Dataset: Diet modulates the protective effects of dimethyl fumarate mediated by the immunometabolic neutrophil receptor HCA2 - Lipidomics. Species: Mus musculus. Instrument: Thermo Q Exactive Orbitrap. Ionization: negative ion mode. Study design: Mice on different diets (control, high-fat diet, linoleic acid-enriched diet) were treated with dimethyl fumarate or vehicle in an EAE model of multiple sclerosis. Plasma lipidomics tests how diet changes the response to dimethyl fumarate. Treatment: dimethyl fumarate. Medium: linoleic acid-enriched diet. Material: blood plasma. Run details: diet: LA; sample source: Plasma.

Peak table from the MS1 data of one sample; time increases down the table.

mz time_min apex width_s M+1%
598.855 15.64 4.0e4 19 -
1461.546 15.64 3.5e4 9 -
735.502 15.64 3.4e4 17 -
640.591 15.67 2.7e5 12 42
980.661 15.67 7.7e4 25 -
1077.668 15.67 7.0e4 22 -
1191.601 15.67 4.8e4 13 -
1048.646 15.67 4.7e4 22 -
630.562 15.67 4.6e4 12 -
1700.888 15.67 4.3e4 9 88
1564.911 15.70 2.4e5 11 77
594.585 15.70 1.4e5 12 48
1383.875 15.70 1.3e5 11 87
1632.897 15.70 9.3e4 12 101
842.629 15.70 7.2e4 22 59
1451.863 15.70 6.6e4 9 90
657.581 15.70 6.6e4 11 -
938.649 15.70 5.3e4 19 -
727.623 15.74 7.8e5 12 46
754.659 15.74 3.7e5 12 59
1007.671 15.74 2.4e5 17 66
958.811 15.74 2.1e5 12 60
703.607 15.74 1.9e5 18 25
637.591 15.74 1.7e5 12 -
874.598 15.74 1.7e5 18 44
778.620 15.74 1.7e5 12 60
1143.646 15.74 1.6e5 17 48
1211.635 15.74 1.2e5 30 57
826.532 15.74 1.2e5 11 -
954.645 15.74 1.1e5 17 54
864.615 15.74 1.1e5 10 -
1279.620 15.74 9.9e4 27 65
1004.729 15.74 8.6e4 11 55
724.649 15.74 8.5e4 12 -
1022.633 15.74 7.3e4 17 49
1347.607 15.74 6.8e4 27 75
1415.596 15.74 6.4e4 25 58
1039.725 15.74 6.1e4 13 -
792.571 15.74 6.0e4 11 -
1483.583 15.74 5.7e4 25 58
1010.573 15.74 5.3e4 15 -
794.570 15.74 5.3e4 11 -
578.871 15.74 4.6e4 15 -
792.540 15.74 4.4e4 11 -
1078.559 15.74 4.0e4 13 -
1158.607 15.74 3.4e4 11 -
854.676 15.79 1.2e6 13 49
833.678 15.79 1.1e6 18 48
806.611 15.79 7.2e5 21 53
1036.756 15.79 6.1e5 13 64
808.670 15.79 4.9e5 16 49
939.683 15.79 4.6e5 18 52
783.613 15.79 4.4e5 16 -
990.750 15.79 2.6e5 11 60
901.666 15.79 2.2e5 18 55
850.598 15.79 1.9e5 16 -
1075.658 15.79 1.8e5 17 63
811.675 15.79 1.8e5 15 -
773.655 15.79 1.8e5 15 43
1104.743 15.79 1.6e5 11 66
922.660 15.79 1.4e5 13 -
969.654 15.79 1.2e5 16 -
828.531 15.79 1.2e5 11 44
1037.641 15.79 8.7e4 13 -
534.927 15.79 8.4e4 36 -
942.585 15.79 7.7e4 15 -
1105.626 15.79 6.7e4 11 56
986.574 15.79 6.6e4 11 -
824.613 15.79 6.5e4 11 -
670.903 15.79 6.3e4 33 -
1054.561 15.79 5.7e4 11 -
1173.614 15.79 5.4e4 13 -
919.589 15.79 4.4e4 11 -
646.858 15.79 4.3e4 15 -
1090.621 15.79 4.2e4 12 -
1551.568 15.79 3.9e4 17 -
856.691 15.84 8.5e5 13 -
678.607 15.84 4.8e5 11 50
812.666 15.84 4.6e5 13 54
810.685 15.84 3.0e5 13 -
632.601 15.84 2.9e5 11 43
924.676 15.84 1.4e5 11 -
744.594 15.84 1.3e5 13 -
695.597 15.84 1.3e5 11 -
668.578 15.84 1.1e5 11 -
714.846 15.84 4.5e4 12 -
860.851 15.84 4.3e4 19 -
510.882 15.84 4.3e4 17 -
885.711 15.88 2.1e5 17 -
662.612 15.88 1.1e5 21 45
884.602 15.88 1.0e5 11 -
640.537 15.88 8.0e4 11 -
875.657 15.88 6.7e4 25 -
708.617 15.88 5.8e4 22 -
953.699 15.88 5.8e4 11 -
806.878 15.88 4.1e4 17 -
701.607 15.92 9.7e5 19 44
816.615 15.92 6.0e5 14 48
752.604 15.92 2.0e5 14 50
800.517 15.92 1.5e5 11 -
